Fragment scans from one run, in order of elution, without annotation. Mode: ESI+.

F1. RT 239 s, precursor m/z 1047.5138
147.077 (15)
226.119 (12)
227.105 (7)
233.130 (6)
244.130 (100)
245.133 (13)
261.124 (5)
278.150 (5)
279.133 (5)
355.162 (13)
389.183 (20)
390.186 (5)
486.236 (4)
614.293 (10)
632.306 (7)
728.362 (5)
778.387 (5)
857.412 (6)

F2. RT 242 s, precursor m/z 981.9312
86.097 (32)
136.075 (16)
183.150 (30)
211.143 (89)
213.159 (29)
219.135 (71)
279.134 (15)
310.213 (74)
311.214 (17)
318.204 (12)
423.297 (30)
454.195 (34)
528.338 (100)
529.342 (33)
583.231 (39)
639.204 (24)
698.260 (45)
797.328 (23)

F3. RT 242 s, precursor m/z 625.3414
116.070 (2)
120.082 (3)
195.112 (2)
338.201 (3)
393.970 (4)
413.977 (2)
438.235 (3)
455.985 (3)
475.993 (3)
477.987 (5)
540.006 (11)
541.003 (2)
558.019 (5)
622.027 (100)
623.032 (24)
625.340 (6)

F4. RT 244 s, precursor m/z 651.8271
70.066 (18)
136.076 (58)
211.143 (17)
226.120 (7)
233.130 (36)
252.131 (8)
261.124 (19)
263.140 (100)
264.143 (15)
323.171 (13)
436.255 (8)
505.315 (8)
521.770 (13)
533.310 (11)
570.296 (36)
570.798 (28)
571.295 (12)
607.285 (9)

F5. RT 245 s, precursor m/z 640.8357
70.066 (11)
136.076 (8)
212.140 (11)
226.119 (8)
233.129 (7)
252.134 (7)
261.124 (7)
263.139 (100)
264.142 (18)
323.171 (20)
333.063 (7)
434.274 (6)
436.253 (6)
462.271 (7)
505.314 (11)
533.306 (16)
534.311 (6)
585.303 (12)

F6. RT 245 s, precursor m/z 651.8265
70.066 (20)
136.076 (54)
137.079 (7)
155.081 (9)
233.129 (41)
261.123 (25)
263.139 (100)
264.141 (17)
323.172 (10)
436.254 (9)
505.313 (7)
521.770 (8)
533.307 (10)
570.295 (35)
570.797 (23)
571.296 (10)
585.302 (8)
607.287 (14)

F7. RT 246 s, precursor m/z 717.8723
70.065 (6)
127.087 (4)
136.076 (5)
155.082 (10)
212.141 (8)
226.119 (7)
263.139 (100)
264.141 (15)
318.144 (4)
323.171 (13)
434.278 (4)
462.272 (6)
479.300 (4)
505.308 (8)
533.307 (11)
534.311 (4)
585.303 (9)
586.310 (5)

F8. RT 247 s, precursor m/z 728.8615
70.066 (9)
126.055 (8)
127.087 (11)
136.077 (16)
155.082 (21)
195.113 (8)
211.144 (7)
226.118 (5)
263.139 (100)
264.141 (23)
300.132 (6)
318.144 (9)
323.173 (9)
376.184 (8)
570.295 (30)
570.794 (20)
571.300 (8)
585.298 (12)

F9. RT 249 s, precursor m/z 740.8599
70.066 (11)
120.081 (8)
167.082 (13)
185.092 (13)
197.126 (8)
217.134 (26)
226.155 (20)
233.095 (26)
245.129 (13)
261.090 (10)
263.139 (100)
264.141 (16)
371.211 (6)
389.219 (7)
611.323 (6)
633.335 (10)
714.383 (9)
715.375 (6)

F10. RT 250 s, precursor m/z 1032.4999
136.075 (83)
166.086 (29)
198.123 (24)
226.119 (100)
227.116 (26)
245.128 (25)
267.135 (90)
355.162 (65)
389.182 (68)
517.240 (26)
614.291 (44)
758.379 (25)
758.871 (29)
761.311 (49)
762.315 (30)
856.439 (51)
856.937 (51)
857.440 (43)

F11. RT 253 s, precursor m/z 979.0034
136.076 (40)
248.087 (35)
279.098 (24)
279.133 (23)
376.185 (82)
377.189 (22)
411.149 (27)
473.237 (100)
474.240 (27)
548.282 (24)
570.290 (63)
571.292 (21)
596.810 (38)
597.311 (22)
667.340 (72)
668.344 (37)
861.444 (93)
862.451 (49)

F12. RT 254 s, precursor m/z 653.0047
70.066 (40)
120.080 (55)
126.055 (22)
133.086 (23)
136.076 (57)
155.080 (26)
173.127 (27)
195.113 (50)
201.123 (41)
230.113 (100)
279.133 (56)
300.192 (26)
337.223 (41)
365.219 (27)
376.186 (59)
389.218 (44)
473.240 (39)
570.288 (28)

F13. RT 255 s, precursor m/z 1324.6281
136.075 (48)
226.117 (44)
265.116 (38)
267.135 (58)
292.128 (37)
355.160 (100)
389.182 (72)
614.287 (33)
680.322 (35)
728.357 (55)
778.385 (68)
778.884 (58)
955.459 (33)
1074.485 (76)
1075.488 (43)
1142.062 (43)
1142.556 (51)
1143.060 (37)

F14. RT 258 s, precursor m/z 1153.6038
70.066 (6)
279.134 (100)
280.137 (16)
544.275 (9)
641.327 (6)
662.363 (6)
818.089 (6)
835.432 (10)
850.443 (6)
875.461 (7)
885.467 (6)
933.993 (5)
982.522 (6)
983.021 (8)
983.522 (5)
1079.573 (13)
1080.074 (15)
1080.576 (10)

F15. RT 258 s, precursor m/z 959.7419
70.065 (27)
98.060 (26)
120.080 (21)
126.055 (48)
155.082 (26)
167.118 (24)
195.113 (50)
212.104 (30)
233.129 (20)
331.176 (65)
359.171 (43)
430.244 (82)
431.250 (29)
438.233 (25)
458.238 (100)
459.242 (25)
845.686 (23)
845.928 (21)

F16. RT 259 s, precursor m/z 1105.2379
279.134 (26)
376.186 (90)
377.189 (21)
473.238 (100)
474.241 (26)
570.290 (58)
571.292 (19)
667.341 (55)
668.345 (20)
714.379 (16)
817.758 (16)
818.092 (19)
850.112 (13)
850.442 (17)
850.775 (13)
861.445 (65)
862.449 (27)
1105.237 (15)

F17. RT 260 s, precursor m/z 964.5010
126.055 (18)
195.113 (26)
279.134 (33)
323.171 (24)
331.176 (15)
376.185 (100)
377.190 (23)
430.243 (18)
458.238 (25)
473.237 (90)
474.243 (49)
570.291 (46)
571.291 (18)
667.342 (56)
668.345 (27)
702.356 (18)
861.448 (50)
862.449 (26)

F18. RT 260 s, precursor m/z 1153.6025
167.118 (6)
279.133 (100)
280.137 (18)
544.273 (9)
662.361 (8)
818.091 (6)
818.422 (6)
835.435 (7)
885.464 (5)
885.977 (5)
933.990 (5)
934.497 (6)
982.521 (5)
983.024 (7)
983.526 (7)
1079.575 (11)
1080.074 (12)
1080.575 (7)

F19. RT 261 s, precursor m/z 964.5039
126.055 (21)
195.113 (24)
279.134 (29)
302.149 (17)
323.171 (23)
376.186 (100)
377.188 (22)
430.244 (17)
458.238 (19)
473.239 (90)
474.243 (38)
570.289 (34)
571.294 (16)
667.343 (52)
668.347 (24)
702.358 (17)
861.445 (48)
862.446 (20)

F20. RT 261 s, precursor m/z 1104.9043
264.171 (17)
279.134 (27)
376.185 (100)
377.189 (21)
473.238 (95)
474.242 (29)
570.290 (63)
571.292 (26)
667.342 (58)
668.346 (26)
714.378 (20)
818.093 (24)
850.440 (21)
861.445 (74)
862.450 (30)
875.456 (18)
875.959 (17)
1104.904 (16)

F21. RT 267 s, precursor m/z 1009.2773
195.113 (17)
279.134 (100)
280.137 (13)
302.148 (18)
331.177 (11)
544.272 (10)
575.298 (11)
662.865 (11)
702.359 (10)
843.459 (14)
850.439 (20)
851.443 (13)
940.505 (18)
941.008 (20)
941.512 (13)
982.518 (14)
983.016 (20)
983.521 (15)

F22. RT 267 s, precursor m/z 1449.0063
341.181 (5)
420.222 (5)
438.233 (21)
439.236 (6)
535.285 (37)
536.288 (11)
614.327 (14)
615.328 (5)
632.337 (27)
633.340 (9)
729.389 (100)
730.392 (40)
731.394 (10)
876.456 (11)
877.459 (6)
1258.992 (8)
1259.327 (8)
1259.662 (6)

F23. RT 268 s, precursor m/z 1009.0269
98.060 (12)
195.111 (16)
274.155 (12)
279.133 (100)
280.135 (16)
302.149 (25)
331.177 (11)
533.306 (11)
575.294 (15)
662.355 (14)
843.456 (17)
850.439 (28)
940.510 (27)
941.009 (32)
941.509 (11)
982.521 (18)
983.019 (11)
983.524 (11)

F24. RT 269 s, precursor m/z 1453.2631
341.183 (6)
420.223 (6)
438.234 (26)
439.237 (8)
535.286 (44)
536.288 (16)
614.327 (15)
615.329 (7)
632.338 (29)
633.340 (14)
729.390 (100)
730.392 (52)
731.396 (15)
876.459 (11)
877.458 (6)
1259.331 (8)
1259.664 (7)
1259.995 (6)

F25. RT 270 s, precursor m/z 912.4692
195.112 (39)
279.133 (48)
302.149 (60)
323.170 (37)
331.173 (24)
376.186 (85)
400.209 (25)
401.217 (25)
473.237 (100)
474.242 (28)
570.284 (44)
667.340 (89)
668.345 (35)
702.355 (24)
850.440 (56)
851.444 (35)
861.442 (76)
862.454 (39)

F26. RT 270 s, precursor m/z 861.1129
155.081 (30)
195.113 (39)
217.135 (23)
279.133 (49)
292.166 (21)
302.149 (40)
323.171 (33)
376.184 (91)
377.187 (29)
473.238 (100)
474.241 (27)
533.305 (29)
570.291 (56)
667.341 (88)
668.351 (37)
696.369 (89)
697.372 (40)
702.358 (26)

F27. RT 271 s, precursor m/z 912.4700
70.066 (29)
155.081 (33)
195.112 (40)
217.134 (31)
279.133 (52)
302.150 (52)
323.170 (29)
376.187 (100)
473.238 (88)
474.244 (35)
570.290 (61)
667.341 (94)
668.344 (44)
764.397 (27)
850.443 (62)
851.443 (32)
861.446 (67)
862.450 (36)

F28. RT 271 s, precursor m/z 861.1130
120.081 (33)
155.082 (41)
195.111 (36)
217.134 (30)
279.133 (58)
302.149 (61)
323.170 (50)
376.184 (92)
377.187 (25)
473.238 (100)
474.242 (33)
533.304 (28)
570.290 (57)
667.342 (92)
668.358 (42)
696.368 (90)
697.370 (41)
859.480 (32)

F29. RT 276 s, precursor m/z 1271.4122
126.055 (21)
195.113 (25)
438.233 (40)
535.286 (48)
614.328 (21)
632.336 (34)
696.369 (73)
697.370 (31)
729.390 (100)
730.393 (42)
1018.529 (25)
1024.524 (30)
1056.882 (26)
1121.253 (33)
1121.585 (77)
1121.917 (78)
1122.253 (57)
1122.590 (29)

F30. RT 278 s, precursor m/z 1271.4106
195.113 (28)
438.234 (51)
535.284 (49)
614.326 (24)
632.336 (33)
696.371 (78)
697.374 (32)
729.389 (100)
730.391 (48)
1018.528 (31)
1024.523 (25)
1056.887 (27)
1057.215 (24)
1121.252 (41)
1121.585 (73)
1121.921 (75)
1122.257 (43)
1122.586 (29)

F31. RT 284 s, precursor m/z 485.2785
89.061 (16)
103.076 (15)
110.072 (6)
117.056 (8)
133.088 (13)
135.052 (5)
147.100 (5)
177.111 (9)
224.215 (6)
482.266 (7)
482.785 (5)
483.264 (7)
485.281 (100)

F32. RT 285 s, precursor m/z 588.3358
89.060 (5)
103.037 (15)
133.085 (21)
136.077 (9)
261.104 (5)
384.820 (6)
588.336 (100)

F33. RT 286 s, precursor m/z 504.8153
89.061 (100)
133.086 (78)
136.078 (58)
146.061 (35)
177.111 (92)
180.091 (39)
261.111 (42)

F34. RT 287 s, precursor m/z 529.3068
89.061 (8)
103.076 (7)
133.089 (9)
136.074 (5)
140.069 (3)
147.104 (6)
151.084 (4)
177.112 (5)
527.293 (4)
527.782 (4)
529.305 (100)

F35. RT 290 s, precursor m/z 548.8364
80.054 (23)
80.951 (21)
89.060 (100)
102.066 (24)
103.075 (18)
110.070 (40)
133.085 (49)
136.077 (39)
177.116 (46)
547.282 (39)

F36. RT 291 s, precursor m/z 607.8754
103.076 (100)
133.087 (54)
147.104 (39)
158.092 (31)
177.114 (27)
195.114 (45)
573.329 (39)
604.833 (26)

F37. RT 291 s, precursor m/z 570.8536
89.060 (87)
133.086 (100)
136.075 (73)
147.102 (30)
151.086 (48)
177.114 (100)
351.181 (24)
569.305 (29)

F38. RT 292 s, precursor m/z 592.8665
89.059 (44)
103.076 (48)
129.091 (26)
133.087 (100)
144.078 (26)
147.101 (58)
590.292 (35)
591.321 (41)

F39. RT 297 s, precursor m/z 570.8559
80.947 (39)
87.048 (49)
89.061 (66)
91.053 (32)
101.058 (32)
103.075 (100)
133.087 (87)
136.076 (59)
147.102 (40)
151.083 (63)
173.096 (30)
177.112 (38)
191.131 (57)
227.123 (28)
235.158 (41)

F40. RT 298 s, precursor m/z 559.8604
89.061 (13)
103.075 (9)
136.074 (3)
140.095 (4)
147.102 (10)
177.112 (3)
231.122 (3)
557.313 (5)
557.821 (3)
558.324 (100)

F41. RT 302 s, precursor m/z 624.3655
475.992 (2)
477.989 (4)
540.005 (10)
558.016 (4)
622.027 (100)
624.365 (4)

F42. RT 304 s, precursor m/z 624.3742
393.968 (2)
413.974 (3)
455.987 (2)
475.994 (2)
477.990 (4)
540.005 (11)
558.015 (4)
622.028 (100)
624.367 (2)

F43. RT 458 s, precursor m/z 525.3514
80.949 (6)
199.138 (4)
283.261 (5)
389.260 (4)
525.352 (100)

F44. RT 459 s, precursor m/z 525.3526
164.930 (4)
525.351 (100)

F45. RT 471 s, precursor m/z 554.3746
175.136 (4)
371.243 (3)
447.294 (3)
551.365 (2)
551.635 (5)
554.374 (100)

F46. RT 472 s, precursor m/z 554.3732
331.221 (3)
389.251 (4)
505.340 (4)
551.631 (9)
554.374 (100)

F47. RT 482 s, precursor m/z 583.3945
389.257 (4)
447.299 (4)
583.396 (100)

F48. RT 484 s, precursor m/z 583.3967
331.210 (2)
447.298 (3)
505.333 (3)
580.535 (2)
583.396 (100)

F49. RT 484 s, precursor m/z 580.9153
197.117 (66)
233.175 (100)
313.198 (82)
505.334 (82)
563.390 (79)
578.526 (77)

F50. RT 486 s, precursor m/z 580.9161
117.096 (100)
157.104 (88)

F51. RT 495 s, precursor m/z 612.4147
117.093 (3)
389.254 (3)
447.295 (5)
612.416 (100)

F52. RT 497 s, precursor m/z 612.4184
233.181 (3)
331.220 (2)
447.291 (2)
505.346 (2)
612.417 (100)

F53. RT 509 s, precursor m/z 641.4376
115.076 (2)
117.095 (4)
158.962 (2)
283.273 (3)
389.255 (4)
447.297 (2)
503.325 (2)
505.341 (3)
639.401 (2)
641.436 (100)

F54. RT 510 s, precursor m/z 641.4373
389.250 (3)
641.438 (100)

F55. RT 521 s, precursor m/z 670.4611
125.097 (3)
447.293 (3)
505.346 (6)
670.458 (100)

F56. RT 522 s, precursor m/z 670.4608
175.134 (4)
311.296 (8)
312.302 (9)
670.457 (100)

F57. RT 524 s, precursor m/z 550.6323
298.352 (5)
355.075 (4)
550.632 (100)

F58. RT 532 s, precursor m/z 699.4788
117.092 (3)
163.076 (3)
184.073 (14)
311.298 (5)
339.293 (5)
403.191 (3)
505.337 (4)
603.534 (4)
699.482 (100)

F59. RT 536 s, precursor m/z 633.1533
223.065 (10)
224.065 (6)
225.060 (5)
267.003 (3)
281.054 (3)
285.012 (5)
286.014 (3)
287.009 (5)
299.063 (7)
300.065 (4)
301.060 (6)
355.073 (9)
356.072 (10)
357.071 (24)
358.072 (8)
361.028 (4)
373.098 (5)
633.152 (100)

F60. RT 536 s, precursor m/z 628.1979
207.034 (7)
223.066 (46)
224.064 (9)
225.046 (20)
267.001 (16)
281.054 (16)
285.011 (32)
299.065 (34)
300.063 (10)
341.022 (11)
355.073 (100)
356.072 (38)
357.072 (18)
359.030 (20)
360.030 (7)
371.103 (20)
372.104 (7)
429.091 (8)

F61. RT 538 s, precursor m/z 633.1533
149.046 (3)
223.065 (11)
224.066 (3)
225.064 (5)
283.048 (4)
285.015 (6)
287.010 (8)
299.072 (5)
300.063 (3)
301.059 (6)
355.074 (11)
356.072 (12)
357.069 (18)
358.072 (8)
361.024 (4)
371.102 (3)
373.101 (3)
633.153 (100)

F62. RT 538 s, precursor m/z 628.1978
149.047 (12)
223.066 (46)
225.045 (29)
266.999 (13)
281.054 (19)
285.010 (35)
299.065 (35)
300.062 (10)
341.019 (17)
342.019 (8)
355.071 (100)
356.073 (32)
357.069 (16)
359.027 (19)
360.029 (6)
371.103 (15)
372.101 (6)
429.090 (8)

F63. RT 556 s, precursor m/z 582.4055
80.949 (3)
282.281 (3)
580.592 (5)
582.406 (100)

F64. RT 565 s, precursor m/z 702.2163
149.045 (9)
223.066 (41)
225.046 (16)
267.001 (11)
281.054 (19)
285.013 (23)
297.085 (10)
299.064 (39)
300.064 (10)
341.019 (18)
355.073 (100)
356.072 (36)
357.070 (19)
359.031 (35)
360.032 (11)
371.104 (24)
429.092 (23)
430.090 (10)

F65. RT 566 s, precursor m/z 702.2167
73.048 (11)
149.047 (14)
223.065 (51)
225.045 (19)
267.001 (16)
281.054 (21)
285.012 (31)
299.064 (45)
300.064 (11)
341.020 (19)
355.073 (100)
356.074 (37)
357.070 (24)
359.032 (43)
360.032 (17)
371.103 (26)
429.091 (21)
430.091 (13)

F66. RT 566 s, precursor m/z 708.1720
86.097 (4)
184.075 (29)
223.066 (8)
224.068 (11)
225.046 (5)
227.043 (6)
287.007 (4)
301.063 (8)
355.068 (10)
356.072 (10)
357.068 (10)
358.072 (12)
362.033 (6)
374.105 (6)
431.092 (4)
432.081 (5)
433.079 (6)
708.175 (100)

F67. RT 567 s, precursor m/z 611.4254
173.153 (2)
209.083 (2)
283.268 (2)
355.066 (2)
609.333 (2)
611.425 (100)

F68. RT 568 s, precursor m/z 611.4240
223.069 (4)
282.285 (3)
283.264 (4)
609.377 (3)
611.425 (100)

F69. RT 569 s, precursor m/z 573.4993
571.317 (1)
571.473 (2)
573.499 (100)

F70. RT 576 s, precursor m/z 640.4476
137.056 (2)
173.156 (2)
242.850 (2)
283.265 (3)
284.821 (2)
311.298 (3)
640.448 (100)

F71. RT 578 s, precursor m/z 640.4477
283.267 (2)
311.293 (4)
640.445 (100)

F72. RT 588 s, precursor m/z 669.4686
282.282 (2)
284.819 (2)
311.298 (5)
648.085 (2)
666.656 (2)
669.468 (100)

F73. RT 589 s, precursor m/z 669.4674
101.073 (4)
209.087 (2)
284.817 (3)
311.295 (4)
669.467 (100)

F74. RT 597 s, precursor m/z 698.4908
173.159 (2)
198.866 (2)
254.822 (2)
429.085 (1)
599.503 (2)
695.467 (2)
698.489 (100)

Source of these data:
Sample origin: Homo sapiens
Acquired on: maXis
Study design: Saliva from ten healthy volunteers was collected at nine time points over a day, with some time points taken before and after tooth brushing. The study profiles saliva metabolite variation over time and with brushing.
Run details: extract: methanol; time: time point 3; material: saliva
Title: SEED - Saliva Metabolomics
Tags: SEED, Saliva
